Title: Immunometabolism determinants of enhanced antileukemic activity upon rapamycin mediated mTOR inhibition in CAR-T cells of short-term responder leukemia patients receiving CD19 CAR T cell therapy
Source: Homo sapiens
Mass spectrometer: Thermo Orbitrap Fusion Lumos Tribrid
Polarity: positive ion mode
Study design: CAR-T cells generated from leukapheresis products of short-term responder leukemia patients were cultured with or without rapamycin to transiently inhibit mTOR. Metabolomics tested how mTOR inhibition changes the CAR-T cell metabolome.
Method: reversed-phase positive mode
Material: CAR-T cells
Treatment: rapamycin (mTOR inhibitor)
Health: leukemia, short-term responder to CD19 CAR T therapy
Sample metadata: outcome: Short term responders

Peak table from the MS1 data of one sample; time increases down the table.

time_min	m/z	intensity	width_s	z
16.47	525.3037	1.1e6	31	-
16.47	541.2617	7.7e5	5	-
16.47	460.2232	7.3e5	8	-
16.47	437.2537	7.1e5	28	-
16.47	703.2144	6.3e5	7	-
16.47	507.4401	6.1e5	4	-
16.47	456.2283	6.1e5	8	-
16.47	314.1962	6.1e5	7	-
16.47	435.4197	5.4e5	4	-
16.47	141.9834	5.2e5	5	-
16.47	442.2128	5.1e5	11	-
16.48	191.1067	6.2e5	13	-
16.48	484.4361	5.9e5	7	-
16.48	368.1764	4.6e5	5	-
16.48	1149.3210	1.7e6	28	1
16.48	1221.3431	1.4e6	18	-
16.48	214.2529	8.3e5	43	-
16.48	407.2422	7.2e5	27	-
16.48	524.4676	6.5e5	10	-
16.48	339.2894	6.0e5	11	-
16.48	223.1694	5.7e5	10	-
16.48	812.6168	5.5e5	3	-
16.48	593.5988	5.1e5	6	-
16.49	498.4516	1.4e6	10	-
16.49	293.1364	1.3e6	42	-
16.49	527.2830	8.3e5	15	-
16.49	426.2181	7.4e5	37	-
16.49	228.2324	7.3e5	12	-
16.49	243.1227	5.2e5	10	-
16.49	221.1539	5.1e5	7	-
16.50	681.4270	1.5e6	5	1
16.50	277.1791	5.8e5	6	-
16.50	344.2429	5.8e5	18	-
16.50	277.1045	5.2e5	3	-
16.50	332.2434	5.1e5	5	-
16.51	149.6122	1.3e6	5	-
16.51	545.4546	6.4e5	25	-
16.51	149.1325	5.3e5	11	-
16.52	437.2147	1.4e6	38	-
16.52	1222.3405	1.2e6	24	-
16.52	152.1070	9.4e5	103	-
16.52	455.2636	6.9e5	56	-
16.52	161.0961	6.2e5	21	-
16.52	296.1557	5.6e5	7	-
16.52	265.1785	5.6e5	7	-
16.52	279.2318	5.4e5	8	-
16.52	343.2110	5.4e5	5	-
16.52	337.1259	5.3e5	8	-
16.52	518.2644	4.9e5	5	-
16.53	529.2617	1.4e6	23	-
16.53	379.1727	1.0e6	39	-
16.53	349.1624	7.7e5	8	-
16.53	484.2593	6.1e5	6	-
16.53	500.2542	5.2e5	6	-
16.53	179.1430	5.1e5	11	-
16.54	554.1755	8.7e5	21	-
16.54	543.3140	6.8e5	26	-
16.54	750.5439	5.6e5	4	-
16.54	421.2591	4.9e5	3	-
16.55	710.4903	9.8e5	6	-
16.55	286.1650	8.8e5	50	-
16.55	556.1718	7.5e5	5	-
16.55	364.1966	6.9e5	19	-
16.55	376.1966	6.8e5	11	-
16.55	363.1782	5.7e5	19	-
16.55	111.0440	5.1e5	8	-
16.56	145.1699	4.9e5	5	-
16.57	687.4141	8.4e5	7	-
16.57	171.1492	5.8e5	11	-
16.57	629.3138	4.8e5	4	-
16.58	383.1676	1.8e6	39	-
16.58	682.4588	1.4e6	8	1
16.58	178.1227	1.1e6	45	-
16.58	379.2104	9.1e5	27	-
16.58	147.1168	7.4e5	8	-
16.58	505.4613	7.3e5	21	-
16.58	451.2682	7.2e5	17	-
16.58	599.3400	6.8e5	20	-
16.59	695.4426	1.5e6	9	-
16.59	927.2605	6.5e5	12	-
16.59	784.5845	6.4e5	10	-
16.59	456.2284	6.2e5	5	-
16.59	248.0591	4.5e5	5	-
16.60	441.2463	1.7e6	39	-
16.60	419.1888	8.6e5	28	-
16.60	237.1850	8.2e5	35	-
16.60	213.1485	8.0e5	14	-
16.60	381.1518	6.8e5	14	-
16.60	327.2162	6.1e5	7	-
16.61	524.5033	1.2e6	11	-
16.61	443.2626	9.0e5	56	-
16.61	407.2417	7.3e5	16	-
16.61	151.0754	7.1e5	27	-
16.61	511.2886	6.8e5	11	-
16.61	629.5481	6.7e5	10	-
16.61	239.1490	5.8e5	5	-
16.61	549.4497	5.7e5	10	-
16.62	507.4767	1.6e6	12	1
16.62	469.2408	1.5e6	36	-
16.62	439.3394	1.4e6	6	-
16.62	413.1784	1.3e6	37	-
16.62	495.2567	1.0e6	38	-
16.62	529.4594	9.3e5	12	-
16.62	696.4445	8.6e5	8	-
16.62	537.3040	8.2e5	10	-
16.62	175.1118	8.2e5	35	-
16.62	421.2202	7.8e5	42	-
16.62	157.0859	7.6e5	3	-
16.62	510.2906	6.4e5	5	-
16.62	352.1816	6.4e5	6	-
16.62	290.1964	6.3e5	21	-
16.62	532.3123	6.2e5	8	-
16.63	271.1154	1.5e6	22	-
16.63	497.2723	1.5e6	38	-
16.63	998.2871	1.4e6	22	-
16.63	1223.3402	1.3e6	28	-
16.63	445.2410	1.2e6	32	-
16.63	1220.3427	1.1e6	39	-
16.63	481.2781	9.4e5	48	-
16.63	235.1327	9.4e5	47	-
16.63	591.2986	8.6e5	36	-
16.63	852.2488	8.2e5	18	-
16.63	527.2461	8.1e5	36	-
16.63	335.2202	7.8e5	31	-
16.63	404.1970	7.8e5	14	-
16.63	415.2316	6.7e5	16	-
16.63	607.3905	6.6e5	8	-
16.63	324.1502	5.0e5	11	-
16.63	583.3451	4.9e5	5	-
16.64	401.2150	1.8e6	37	-
16.64	559.3087	1.1e6	31	-
16.64	555.3140	9.2e5	40	-
16.64	393.2261	8.1e5	10	-
16.64	547.2724	7.0e5	26	-
16.64	487.2510	5.5e5	7	-
16.64	445.2042	5.2e5	12	-
16.65	267.1205	1.7e6	34	-
16.65	481.2408	1.6e6	29	-
16.65	575.3034	1.2e6	21	-
16.65	251.1266	1.2e6	35	-
16.65	329.1948	1.2e6	17	-
16.65	453.2467	9.8e5	39	-
16.65	381.2273	9.2e5	30	-
16.65	349.1991	9.2e5	33	-
16.65	407.2043	8.9e5	39	-
16.65	321.1309	8.2e5	12	-
16.65	750.5425	7.7e5	15	-
16.65	573.3240	7.0e5	11	-
16.65	376.1964	6.5e5	6	-
16.65	547.4337	6.1e5	31	-
16.65	537.2673	6.1e5	5	-
16.65	477.2102	5.3e5	3	-
16.65	277.1794	5.0e5	3	-
16.66	515.2461	1.2e6	35	-
16.66	365.1570	1.1e6	42	-
16.66	485.2356	9.9e5	27	-
16.66	479.2621	9.7e5	37	-
16.66	458.2440	6.2e5	14	-
16.66	503.4074	6.0e5	6	-
16.66	489.4660	5.8e5	3	-
16.67	357.1896	1.1e6	45	-
16.67	571.3088	1.1e6	28	-
16.67	631.3298	8.8e5	18	-
16.67	1001.2775	8.6e5	14	1
16.67	553.2987	7.2e5	36	-
16.67	703.2136	7.0e5	11	-
16.67	410.2236	6.6e5	11	-
16.67	373.1839	5.2e5	5	-
16.68	339.1414	1.7e6	39	-
16.68	413.2664	1.4e6	3	-
16.68	486.4515	8.3e5	14	-
16.68	851.2512	8.1e5	20	-
16.68	431.1886	8.0e5	17	-
16.68	127.0753	6.3e5	30	-
16.68	448.2909	4.9e5	5	-
16.69	395.2043	1.8e6	34	-
16.69	367.2099	1.6e6	40	-
16.69	423.1991	1.5e6	26	-
16.69	453.2096	1.3e6	37	-
16.69	485.2723	1.3e6	39	-
16.69	533.2566	1.1e6	36	-
16.69	391.2839	1.0e6	5	-
16.69	444.2282	9.4e5	40	-
16.69	475.2144	8.8e5	26	-
16.69	335.1831	8.4e5	32	-
16.69	597.3248	7.6e5	22	-
16.69	209.1535	7.2e5	3	-
16.69	388.2020	7.2e5	37	-
16.69	335.1467	7.1e5	17	-
16.69	291.1206	7.0e5	22	-
16.69	296.1556	6.3e5	17	-
16.69	440.2336	6.1e5	14	-
16.69	439.2690	6.0e5	20	-
16.69	393.3728	6.0e5	5	-
16.69	395.2419	5.8e5	5	-
16.69	781.5555	4.9e5	4	-
16.70	397.2208	1.2e6	29	-
16.70	475.4122	1.0e6	13	-
16.70	293.1740	1.0e6	40	-
16.70	287.1475	9.6e5	31	-
16.70	475.2513	9.4e5	34	-
16.70	613.3194	7.3e5	31	-
16.70	589.3195	6.9e5	12	-
16.70	255.1955	6.7e5	4	-
16.70	629.3139	6.2e5	8	-
16.70	456.2284	6.1e5	4	-
16.70	490.3010	5.7e5	13	-
16.71	557.2931	1.7e6	37	-
16.71	401.1782	1.6e6	39	-
16.71	435.4196	1.3e6	8	-
16.71	369.2266	1.1e6	100	-
16.71	395.1676	1.1e6	38	-
16.71	573.2880	1.1e6	22	-
16.71	491.4072	1.1e6	15	-
16.71	471.2570	1.0e6	23	-
16.71	479.4821	1.0e6	7	-
16.71	459.2569	1.0e6	25	-
16.71	523.2881	9.9e5	37	-
16.71	451.2305	9.3e5	25	-
16.71	525.2671	8.9e5	31	-
16.71	292.1758	8.2e5	17	-
16.71	469.2041	8.1e5	29	-
16.71	315.1801	7.5e5	12	-
16.71	147.1168	7.5e5	6	-
16.71	302.1599	7.4e5	29	-
16.71	509.2724	7.3e5	21	-
16.71	633.3450	7.2e5	10	-
16.71	400.2024	6.8e5	12	-
16.71	462.2702	6.5e5	17	-
16.71	571.2721	6.2e5	9	-
16.71	493.2413	5.6e5	6	-
16.71	170.1175	5.5e5	5	-
16.71	647.3259	5.4e5	5	-
16.72	371.3155	1.6e6	5	-
16.72	297.1693	1.3e6	99	-
16.72	489.2304	1.1e6	27	-
16.72	467.2250	1.0e6	38	-
16.72	1076.3003	9.6e5	24	-
16.72	587.3038	9.2e5	16	-
16.72	279.1579	8.1e5	30	-
16.72	483.2196	7.5e5	25	-
16.72	363.1778	7.4e5	15	-
16.72	419.1679	7.2e5	14	-
16.72	467.2995	6.1e5	14	-
16.72	501.2307	5.1e5	7	-
16.72	299.0893	5.0e5	11	-
16.73	467.2619	1.8e6	37	-
16.73	365.1938	1.6e6	36	-
16.73	359.1678	1.3e6	40	-
16.73	497.2357	1.3e6	36	-
16.73	539.2828	1.2e6	41	-
16.73	555.2773	1.1e6	28	-
16.73	499.2881	1.1e6	36	-
16.73	230.1398	6.6e5	26	-
16.73	758.2214	6.6e5	16	-
16.73	361.1837	6.3e5	6	-
16.73	509.2353	6.1e5	15	-
16.73	487.2148	5.7e5	12	-
16.74	513.2669	1.8e6	19	-
16.74	413.2149	1.5e6	22	-
16.74	253.1429	1.4e6	105	-
16.74	477.2302	1.3e6	28	-
16.74	299.1479	1.1e6	30	-
16.74	465.2461	9.3e5	44	-
16.74	393.1886	8.2e5	38	-
16.74	543.2774	7.9e5	7	-
16.74	473.3966	7.5e5	8	-
16.74	681.4836	7.2e5	10	-
16.74	679.4476	7.0e5	12	-
16.74	545.2567	7.0e5	9	-
16.74	813.6857	7.0e5	7	-
16.74	541.2620	6.8e5	18	-
16.74	459.2002	6.3e5	21	-
16.74	886.5805	6.1e5	4	-
16.74	339.2159	5.4e5	8	-
16.75	281.1365	1.7e6	38	-
16.75	295.1155	1.6e6	37	-
16.75	357.1519	1.3e6	40	-
16.75	255.1218	1.2e6	61	-
16.75	369.1519	1.1e6	40	-
16.75	429.2096	1.0e6	34	-
16.75	515.2825	9.8e5	40	-
16.75	219.1381	8.2e5	14	-
16.75	585.2882	7.6e5	26	-
16.75	225.1488	6.8e5	5	-
16.75	169.1223	6.7e5	8	-
16.75	327.2163	6.6e5	15	-
16.75	451.4145	6.5e5	11	-
16.75	451.1936	6.1e5	6	-
16.76	385.2206	1.4e6	49	-
16.76	339.1787	1.4e6	36	-
16.76	531.2774	1.2e6	18	-
16.76	237.1104	9.4e5	35	-
16.76	147.9837	8.5e5	17	-
16.76	105.9536	7.6e5	4	-
16.76	483.2933	7.4e5	22	-
16.76	403.2313	7.0e5	34	-
16.76	344.2065	6.4e5	6	-
16.76	399.1626	6.1e5	7	-
16.76	510.2912	5.7e5	4	-
16.76	352.1816	4.9e5	5	-
16.77	297.1314	1.9e6	39	-
16.77	417.2097	1.4e6	28	-
16.77	371.2046	1.1e6	33	-
16.77	325.1259	9.4e5	25	-
16.77	385.1621	8.2e5	20	-
16.77	452.2491	7.9e5	32	-
16.77	478.3009	7.5e5	9	-
16.77	265.1047	7.5e5	30	-
16.77	337.1998	7.4e5	10	-
16.77	425.1784	7.3e5	11	-
16.77	404.1974	6.2e5	9	-
16.77	506.2958	6.0e5	5	-
16.77	500.2542	5.5e5	9	-
16.78	471.2198	1.6e6	27	-
16.78	283.1154	1.3e6	28	-
16.78	285.1314	1.3e6	28	-
16.78	401.1571	1.3e6	16	-
16.78	279.1204	1.3e6	38	-
16.78	457.2043	1.2e6	16	-
16.78	307.1523	1.2e6	40	-
16.78	423.2362	1.2e6	43	-
16.78	519.2772	9.0e5	25	-
16.78	398.1867	7.2e5	18	-
16.78	487.2510	7.2e5	6	-
16.78	205.1223	7.1e5	31	-
16.78	253.1049	6.8e5	13	-
16.78	215.1276	6.6e5	5	-
16.78	257.1383	6.6e5	11	-
16.78	157.0859	6.6e5	13	-
16.78	255.1955	6.3e5	14	-
16.78	109.0648	6.2e5	35	-
16.78	161.0961	5.9e5	11	-
16.79	425.2523	1.1e6	54	-
16.79	307.1899	1.0e6	35	-
16.79	411.2365	1.0e6	47	-
16.79	761.5882	1.0e6	36	-
16.79	158.9641	9.0e5	18	-
16.79	615.3349	8.6e5	29	-
16.79	781.2289	8.4e5	14	-
16.79	403.1728	5.6e5	12	-
16.80	309.1685	1.5e6	54	-
16.80	149.6101	1.4e6	6	-
16.80	468.4410	1.3e6	14	-
16.80	541.2985	1.2e6	39	-
16.80	783.5716	9.3e5	14	-
16.80	569.2932	8.9e5	40	-
16.80	535.2720	8.6e5	35	-
16.80	801.5829	7.8e5	29	-
16.80	207.1379	7.8e5	23	-
16.80	495.4410	7.3e5	7	-
16.80	445.2045	7.3e5	5	-
16.80	822.5617	6.0e5	7	-
16.80	277.1045	5.9e5	4	-
16.80	589.2835	4.8e5	8	-
16.80	383.1467	4.6e5	7	-
16.81	371.1674	1.3e6	36	-
16.81	511.2512	1.2e6	24	-
16.81	123.9643	9.1e5	23	-
16.81	422.2385	7.3e5	10	-
16.81	381.1518	7.2e5	12	-
16.81	383.2427	7.1e5	35	-
16.81	627.3348	6.7e5	11	-
16.81	463.4144	6.6e5	8	-
16.81	427.2679	5.6e5	9	-
16.81	290.1965	5.4e5	8	-
16.81	469.2784	4.7e5	5	-
16.81	501.3043	4.4e5	4	-
16.82	780.5533	1.4e6	28	-
16.82	194.1175	1.4e6	29	-
16.82	345.1891	1.3e6	31	-
16.82	357.1309	1.1e6	13	-
16.82	399.2369	7.7e5	31	-
16.82	527.2830	6.7e5	18	-
16.82	441.1902	6.4e5	11	-
16.82	368.1760	6.2e5	6	-
16.82	304.2121	5.9e5	6	-
16.82	250.1437	5.6e5	9	-
16.82	167.0703	4.8e5	2	-
16.82	759.5725	4.8e5	19	-
16.83	312.1503	1.1e6	33	-
16.83	166.0863	8.1e5	17	-
16.83	813.6192	5.2e5	19	-
16.84	168.0655	1.6e6	61	-
16.84	327.1205	8.6e5	25	-
16.84	417.3705	6.6e5	7	-
16.84	343.1154	6.3e5	10	-
16.84	339.1205	5.3e5	17	-
16.84	479.2252	5.1e5	3	-
16.84	511.2879	4.9e5	7	-
16.84	213.1485	4.7e5	13	-
16.84	416.2644	4.2e5	8	-
16.84	442.2125	4.1e5	7	-
16.85	412.4152	5.1e5	6	-
16.85	299.1854	5.0e5	10	-
16.85	595.3099	4.9e5	6	-
16.86	395.3883	1.7e6	9	1
16.86	782.1876	9.2e5	7	1
16.86	306.8949	8.3e5	7	-
16.86	781.1868	7.1e5	12	-
